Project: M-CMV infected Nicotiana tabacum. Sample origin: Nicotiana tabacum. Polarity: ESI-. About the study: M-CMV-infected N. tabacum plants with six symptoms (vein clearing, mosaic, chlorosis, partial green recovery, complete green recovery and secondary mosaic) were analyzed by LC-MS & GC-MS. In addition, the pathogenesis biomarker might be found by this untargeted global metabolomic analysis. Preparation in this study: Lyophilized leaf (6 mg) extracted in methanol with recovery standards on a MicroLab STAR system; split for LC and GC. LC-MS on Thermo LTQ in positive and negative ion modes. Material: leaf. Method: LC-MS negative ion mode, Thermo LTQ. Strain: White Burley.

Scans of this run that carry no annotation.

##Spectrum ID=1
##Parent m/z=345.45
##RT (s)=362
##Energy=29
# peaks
	313.35 -> I=100
	314.36 -> I=21
	331.30 -> I=31
	332.41 -> I=9
$$$$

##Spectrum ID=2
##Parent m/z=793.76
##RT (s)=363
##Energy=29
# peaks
	224.89 -> I=5
	537.30 -> I=100
	538.34 -> I=21
	539.29 -> I=3
	555.28 -> I=3
	700.88 -> I=2
	701.78 -> I=8
$$$$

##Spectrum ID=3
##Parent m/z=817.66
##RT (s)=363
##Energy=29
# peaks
	533.35 -> I=2
	537.30 -> I=100
	538.33 -> I=29
	539.44 -> I=5
	555.34 -> I=2
	559.41 -> I=22
	560.41 -> I=12
	561.41 -> I=46
	562.35 -> I=13
	815.68 -> I=3
$$$$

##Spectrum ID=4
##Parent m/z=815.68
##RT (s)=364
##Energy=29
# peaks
	533.34 -> I=3
	537.36 -> I=93
	538.39 -> I=21
	555.48 -> I=3
	559.35 -> I=100
	560.35 -> I=23
	577.38 -> I=3
$$$$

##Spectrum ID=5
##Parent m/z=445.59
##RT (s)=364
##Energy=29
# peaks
	190.96 -> I=12
	295.24 -> I=5
	313.23 -> I=100
	314.25 -> I=22
	331.30 -> I=21
	332.33 -> I=5
	415.39 -> I=39
	416.41 -> I=14
	427.43 -> I=14
	428.37 -> I=5
$$$$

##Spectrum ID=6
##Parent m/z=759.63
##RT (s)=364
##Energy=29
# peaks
	627.61 -> I=100
	628.62 -> I=37
$$$$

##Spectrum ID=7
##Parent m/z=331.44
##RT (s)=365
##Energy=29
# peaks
	313.30 -> I=100
	314.26 -> I=23
	331.28 -> I=27
$$$$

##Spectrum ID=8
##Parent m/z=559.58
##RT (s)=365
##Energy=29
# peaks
	427.52 -> I=100
	428.51 -> I=28
$$$$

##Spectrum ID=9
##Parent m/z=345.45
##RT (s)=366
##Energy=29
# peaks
	313.31 -> I=100
	314.31 -> I=21
	331.37 -> I=33
	332.35 -> I=8
$$$$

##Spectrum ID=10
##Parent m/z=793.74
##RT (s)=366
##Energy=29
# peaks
	224.85 -> I=4
	537.36 -> I=100
	538.38 -> I=22
	539.38 -> I=4
	555.38 -> I=3
	700.80 -> I=3
	701.71 -> I=9
	702.67 -> I=3
$$$$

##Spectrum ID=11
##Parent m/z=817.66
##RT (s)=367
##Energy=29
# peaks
	537.43 -> I=61
	538.39 -> I=28
	539.45 -> I=8
	555.56 -> I=3
	559.36 -> I=100
	560.35 -> I=49
	561.31 -> I=18
	562.35 -> I=3
	815.58 -> I=15
$$$$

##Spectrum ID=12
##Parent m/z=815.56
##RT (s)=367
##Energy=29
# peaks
	537.38 -> I=53
	538.40 -> I=13
	555.40 -> I=3
	559.24 -> I=100
	560.31 -> I=24
$$$$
